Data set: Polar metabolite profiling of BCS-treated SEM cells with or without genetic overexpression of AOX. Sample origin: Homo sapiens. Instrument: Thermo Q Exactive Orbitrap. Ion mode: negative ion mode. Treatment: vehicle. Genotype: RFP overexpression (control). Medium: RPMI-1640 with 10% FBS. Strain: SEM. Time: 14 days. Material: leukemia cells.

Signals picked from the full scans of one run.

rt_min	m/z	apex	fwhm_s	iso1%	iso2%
0.10	166.054	4.5e5	7	-	-
0.12	394.965	6.1e5	4	16	8
0.12	306.985	6.4e4	6	-	-
0.12	257.981	1.1e5	4	-	-
0.22	138.020	4.6e5	8	-	-
0.41	121.029	6.5e5	25	-	-
0.41	93.019	8.3e4	64	-	-
0.43	75.009	1.2e6	211	-	-
0.55	194.906	4.4e5	83	-	-
0.57	272.883	1.7e5	61	-	-
0.57	195.906	7.3e4	70	-	-
0.74	166.054	5.2e5	35	-	-
0.81	138.020	4.5e5	42	-	-
0.83	166.054	4.8e5	6	-	-
0.88	116.928	2.8e5	85	-	-
0.90	121.029	6.4e5	20	-	-
1.38	166.054	4.8e5	8	-	-
1.41	138.020	4.1e5	12	-	-
1.51	166.054	5.0e5	8	-	-
1.54	93.019	7.7e4	25	-	-
1.71	675.284	8.7e4	6	36	-
1.71	594.883	6.5e4	6	-	-
1.72	775.555	5.4e5	9	58	-
1.72	534.302	3.9e5	8	28	-
1.72	865.509	3.6e5	8	47	-
1.72	819.523	3.4e5	6	51	-
1.72	867.523	2.7e5	6	55	-
1.72	773.539	2.4e5	6	-	-
1.72	465.305	2.4e5	5	36	-
1.72	821.537	1.8e5	6	43	-
1.72	647.250	1.7e5	5	41	-
1.72	745.505	1.1e5	6	-	-
1.72	797.538	9.2e4	6	-	-
1.72	581.372	7.5e4	6	67	-
1.72	314.133	7.0e4	6	-	-
1.72	342.164	5.5e4	5	-	-
1.74	619.219	1.4e5	5	29	-
1.74	747.521	1.2e6	7	60	21
1.74	836.551	1.1e6	7	49	-
1.74	834.533	1.1e6	7	63	-
